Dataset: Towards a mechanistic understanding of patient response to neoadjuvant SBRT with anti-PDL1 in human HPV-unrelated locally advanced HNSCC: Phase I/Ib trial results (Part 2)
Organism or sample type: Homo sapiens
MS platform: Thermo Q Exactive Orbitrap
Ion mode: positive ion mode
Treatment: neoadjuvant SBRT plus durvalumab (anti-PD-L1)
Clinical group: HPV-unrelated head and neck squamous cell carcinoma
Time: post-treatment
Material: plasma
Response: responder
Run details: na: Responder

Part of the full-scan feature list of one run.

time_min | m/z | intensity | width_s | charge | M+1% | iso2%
3.83 | 154.967 | 2.0e5 | 6 | - | - | -
3.83 | 131.021 | 2.0e5 | 4 | - | - | -
3.83 | 166.999 | 2.0e5 | 6 | - | - | -
3.83 | 331.006 | 1.9e5 | 4 | - | - | -
3.83 | 96.515 | 1.9e5 | 3 | - | - | -
3.83 | 74.096 | 1.8e5 | 3 | - | - | -
3.83 | 153.948 | 1.7e5 | 6 | - | - | -
3.83 | 326.880 | 1.7e5 | 4 | - | - | -
3.83 | 343.285 | 1.7e5 | 4 | 2 | 58 | -
3.83 | 328.878 | 1.7e5 | 4 | - | - | -
3.83 | 324.882 | 1.6e5 | 5 | - | - | -
3.83 | 180.044 | 1.6e5 | 8 | - | - | -
3.83 | 811.603 | 1.6e5 | 5 | - | - | -
3.83 | 325.881 | 1.6e5 | 5 | - | - | -
3.83 | 408.246 | 1.6e5 | 4 | - | - | -
3.83 | 161.995 | 1.5e5 | 6 | - | - | -
3.83 | 313.855 | 1.5e5 | 3 | - | - | -
3.83 | 287.633 | 1.4e5 | 4 | - | - | -
3.83 | 141.951 | 1.4e5 | 12 | - | - | -
3.83 | 123.955 | 1.4e5 | 4 | - | - | -
3.83 | 317.660 | 1.4e5 | 4 | - | - | -
3.83 | 117.024 | 1.4e5 | 6 | - | - | -
3.83 | 101.509 | 1.4e5 | 6 | - | - | -
3.83 | 184.010 | 1.3e5 | 3 | - | - | -
3.83 | 378.242 | 1.3e5 | 6 | - | - | -
3.83 | 129.524 | 1.3e5 | 5 | - | - | -
3.83 | 326.937 | 1.2e5 | 5 | - | - | -
3.83 | 108.961 | 1.2e5 | 5 | - | - | -
3.83 | 244.997 | 1.1e5 | 9 | - | - | -
3.83 | 289.980 | 1.1e5 | 9 | - | - | -
3.83 | 481.981 | 1.1e5 | 6 | - | - | -
3.83 | 346.850 | 1.1e5 | 6 | - | - | -
3.83 | 478.329 | 1.1e5 | 4 | - | - | -
3.83 | 380.256 | 1.0e5 | 8 | - | - | -
3.83 | 484.980 | 9.7e4 | 3 | - | - | -
3.83 | 148.986 | 9.5e4 | 8 | - | - | -
3.83 | 206.008 | 9.3e4 | 5 | - | - | -
3.83 | 78.999 | 8.7e4 | 5 | - | - | -
3.83 | 290.886 | 1.1e5 | 3 | - | - | -
3.83 | 92.005 | 1.1e5 | 3 | - | - | -
3.83 | 108.525 | 9.6e4 | 5 | - | - | -
3.84 | 70.492 | 4.3e5 | 8 | - | - | -
3.84 | 118.527 | 3.1e5 | 4 | - | - | -
3.84 | 94.545 | 2.5e5 | 6 | - | - | -
3.84 | 333.914 | 1.7e5 | 4 | - | - | -
3.84 | 202.010 | 1.5e5 | 7 | - | - | -
3.84 | 105.963 | 1.4e5 | 7 | - | - | -
3.84 | 230.005 | 1.3e5 | 5 | - | - | -
3.84 | 179.991 | 1.2e5 | 14 | - | - | -
3.84 | 81.996 | 7.7e4 | 2 | - | - | -
3.85 | 217.984 | 2.9e5 | 5 | - | - | -
3.85 | 184.013 | 2.8e5 | 5 | - | - | -
3.85 | 173.030 | 2.0e5 | 13 | - | - | -
3.85 | 407.756 | 1.9e5 | 6 | - | - | -
3.85 | 215.128 | 1.7e5 | 5 | - | - | -
3.85 | 133.930 | 1.6e5 | 8 | - | - | -
3.85 | 219.981 | 1.6e5 | 8 | - | - | -
3.85 | 290.978 | 1.5e5 | 2 | - | - | -
3.85 | 315.853 | 1.5e5 | 4 | - | - | -
3.85 | 134.928 | 1.5e5 | 5 | - | - | -
3.85 | 169.983 | 1.3e5 | 4 | - | - | -
3.85 | 316.851 | 1.3e5 | 5 | - | - | -
3.85 | 314.853 | 1.2e5 | 4 | - | - | -
3.85 | 731.605 | 1.1e5 | 2 | - | - | -
3.85 | 344.853 | 1.1e5 | 4 | - | - | -
3.85 | 137.964 | 8.2e4 | 7 | - | - | -
3.85 | 195.978 | 7.2e4 | 3 | - | - | -
3.86 | 133.033 | 4.5e5 | 3 | - | - | -
3.86 | 117.028 | 3.4e5 | 2 | - | - | -
3.86 | 328.983 | 6.3e4 | 2 | - | - | -
3.87 | 284.910 | 4.4e5 | 9 | - | - | -
3.87 | 349.007 | 2.4e5 | 12 | - | - | -
3.87 | 325.937 | 2.0e5 | 8 | - | - | -
3.87 | 202.509 | 1.4e5 | 3 | - | - | -
3.87 | 305.824 | 8.7e4 | 2 | - | - | -
3.87 | 233.138 | 8.3e4 | 5 | - | - | -
3.88 | 98.016 | 7.3e4 | 2 | - | - | -
3.88 | 151.980 | 7.1e4 | 3 | - | - | -
3.88 | 232.005 | 6.1e4 | 6 | - | - | -
3.88 | 194.096 | 1.2e5 | 8 | - | - | -
3.88 | 173.953 | 6.0e4 | 2 | - | - | -
3.89 | 159.986 | 2.0e5 | 9 | - | - | -
3.89 | 88.112 | 1.1e5 | 14 | - | - | -
3.89 | 327.932 | 1.1e5 | 8 | - | - | -
3.89 | 88.503 | 9.6e4 | 4 | - | - | -
3.89 | 139.924 | 7.7e4 | 1 | - | - | -
3.89 | 333.002 | 7.6e4 | 3 | - | - | -
3.89 | 217.954 | 6.4e4 | 2 | - | - | -
3.89 | 125.956 | 7.0e4 | 3 | - | - | -
3.89 | 73.532 | 5.7e4 | 2 | - | - | -
3.89 | 342.854 | 5.2e4 | 2 | - | - | -
3.89 | 166.954 | 5.1e4 | 3 | - | - | -
3.90 | 72.937 | 2.4e5 | 5 | - | - | -
3.90 | 114.518 | 1.8e5 | 6 | - | - | -
3.91 | 286.906 | 1.7e5 | 9 | - | - | -
3.91 | 129.525 | 7.8e4 | 3 | - | - | -
3.91 | 280.915 | 3.0e5 | 7 | - | - | -
3.91 | 131.035 | 2.4e5 | 8 | - | - | -
3.91 | 129.536 | 2.1e5 | 6 | - | - | -
3.91 | 122.964 | 1.2e5 | 5 | - | - | -
3.91 | 151.005 | 1.2e5 | 8 | - | - | -
3.91 | 170.980 | 9.7e4 | 6 | - | - | -
3.92 | 184.010 | 7.9e4 | 5 | - | - | -
3.92 | 89.002 | 7.5e4 | 3 | - | - | -
3.92 | 103.011 | 6.5e4 | 2 | - | - | -
3.92 | 96.961 | 3.5e5 | 3 | - | - | -
3.92 | 241.001 | 2.4e5 | 7 | - | - | -
3.92 | 244.000 | 1.5e5 | 10 | - | - | -
3.92 | 254.915 | 1.2e5 | 6 | - | - | -
3.92 | 229.011 | 9.4e4 | 17 | - | - | -
3.92 | 108.518 | 9.2e4 | 7 | - | - | -
3.92 | 281.913 | 7.1e4 | 2 | - | - | -
3.93 | 183.985 | 3.6e5 | 9 | - | - | -
3.93 | 225.015 | 3.2e5 | 10 | - | - | -
3.93 | 153.998 | 2.9e5 | 8 | - | - | -
3.93 | 153.011 | 2.8e5 | 12 | - | - | -
3.93 | 197.037 | 2.8e5 | 7 | - | - | -
3.93 | 241.883 | 2.7e5 | 7 | - | - | -
3.93 | 133.033 | 2.7e5 | 3 | - | - | -
3.93 | 92.006 | 1.3e5 | 4 | - | - | -
3.93 | 108.524 | 1.2e5 | 6 | - | - | -
3.93 | 125.956 | 1.0e5 | 5 | - | - | -
3.93 | 69.494 | 8.8e4 | 5 | - | - | -
3.93 | 369.351 | 7.7e4 | 3 | - | - | -
3.93 | 176.991 | 7.5e4 | 4 | - | - | -
3.93 | 72.937 | 3.7e5 | 2 | - | - | -
3.93 | 87.004 | 1.5e5 | 13 | - | - | -
3.93 | 67.996 | 1.3e5 | 3 | - | - | -
3.93 | 165.007 | 9.3e4 | 4 | - | - | -
3.94 | 312.854 | 1.3e5 | 7 | - | - | -
3.94 | 178.026 | 1.3e5 | 6 | - | - | -
3.94 | 339.855 | 9.7e4 | 7 | - | - | -
3.94 | 341.924 | 8.9e4 | 3 | - | - | -
3.94 | 249.913 | 5.7e4 | 2 | - | - | -
3.94 | 96.961 | 4.0e5 | 2 | - | - | -
3.94 | 181.025 | 1.7e5 | 5 | - | - | -
3.94 | 109.989 | 1.2e5 | 4 | - | - | -
3.94 | 270.886 | 7.5e4 | 3 | - | - | -
3.95 | 114.964 | 4.5e5 | 11 | - | - | -
3.95 | 137.998 | 3.1e5 | 5 | - | - | -
3.95 | 169.006 | 2.0e5 | 7 | - | - | -
3.95 | 99.514 | 1.9e5 | 7 | - | - | -
3.95 | 98.016 | 1.6e5 | 7 | - | - | -
3.95 | 147.984 | 1.4e5 | 4 | - | - | -
3.95 | 89.002 | 1.2e5 | 3 | - | - | -
3.95 | 330.876 | 1.1e5 | 2 | - | - | -
3.95 | 125.038 | 8.8e4 | 17 | - | - | -
3.95 | 484.980 | 7.3e4 | 5 | - | - | -
3.95 | 481.981 | 9.4e4 | 2 | - | - | -
3.96 | 121.023 | 3.2e5 | 3 | - | - | -
3.96 | 247.943 | 2.3e5 | 8 | - | - | -
3.96 | 89.011 | 1.7e5 | 8 | - | - | -
3.96 | 168.995 | 9.3e4 | 13 | - | - | -
3.96 | 130.035 | 8.3e4 | 3 | - | - | -
3.96 | 139.963 | 3.7e5 | 9 | - | - | -
3.96 | 99.010 | 3.6e5 | 10 | - | - | -
3.96 | 129.959 | 2.3e5 | 8 | - | - | -
3.96 | 313.928 | 1.7e5 | 6 | - | - | -
3.96 | 122.964 | 1.1e5 | 2 | - | - | -
3.96 | 105.954 | 9.9e4 | 15 | - | - | -
3.96 | 242.022 | 9.8e4 | 9 | - | - | -
3.96 | 129.934 | 8.4e4 | 5 | - | - | -
3.97 | 175.492 | 3.4e5 | 4 | - | - | -
3.97 | 140.962 | 2.1e5 | 8 | - | - | -
3.97 | 201.991 | 2.0e5 | 10 | - | - | -
3.97 | 159.988 | 1.9e5 | 14 | - | - | -
3.97 | 316.891 | 1.7e5 | 3 | - | - | -
3.97 | 112.956 | 1.5e5 | 9 | - | - | -
3.97 | 197.013 | 1.0e5 | 7 | - | - | -
3.97 | 285.893 | 1.0e5 | 5 | - | - | -
3.97 | 173.953 | 1.0e5 | 3 | - | - | -
3.97 | 115.979 | 9.8e4 | 11 | - | - | -
3.97 | 300.826 | 8.5e4 | 3 | - | - | -
3.97 | 108.015 | 8.5e4 | 3 | - | - | -
3.97 | 230.005 | 8.4e4 | 2 | - | - | -
3.97 | 300.920 | 8.3e4 | 3 | - | - | -
3.97 | 219.981 | 7.0e4 | 2 | - | - | -
3.97 | 308.857 | 4.8e5 | 5 | - | - | -
3.97 | 96.961 | 4.7e5 | 9 | - | - | -
3.97 | 287.979 | 4.7e5 | 6 | - | - | -
3.97 | 171.959 | 4.3e5 | 16 | - | - | -
3.97 | 195.020 | 4.3e5 | 9 | - | - | -
3.97 | 173.956 | 4.1e5 | 7 | - | - | -
3.97 | 304.891 | 3.7e5 | 12 | - | - | -
3.97 | 294.862 | 3.7e5 | 15 | - | - | -
3.97 | 299.912 | 3.3e5 | 12 | - | - | -
3.97 | 119.025 | 3.2e5 | 6 | - | - | -
3.97 | 310.855 | 3.2e5 | 5 | - | - | -
3.97 | 326.920 | 3.0e5 | 5 | - | - | -
3.97 | 133.927 | 3.0e5 | 6 | - | - | -
3.97 | 222.016 | 2.9e5 | 9 | - | - | -
3.97 | 161.494 | 2.9e5 | 3 | - | - | -
3.97 | 147.970 | 2.7e5 | 12 | - | - | -
3.97 | 126.955 | 2.7e5 | 18 | - | - | -
3.97 | 290.886 | 2.7e5 | 6 | - | - | -
3.97 | 322.883 | 2.6e5 | 3 | - | - | -
3.97 | 90.005 | 2.5e5 | 7 | - | - | -
3.97 | 196.993 | 2.5e5 | 6 | - | - | -
3.97 | 119.523 | 2.3e5 | 8 | - | - | -
3.97 | 125.964 | 2.3e5 | 15 | - | - | -
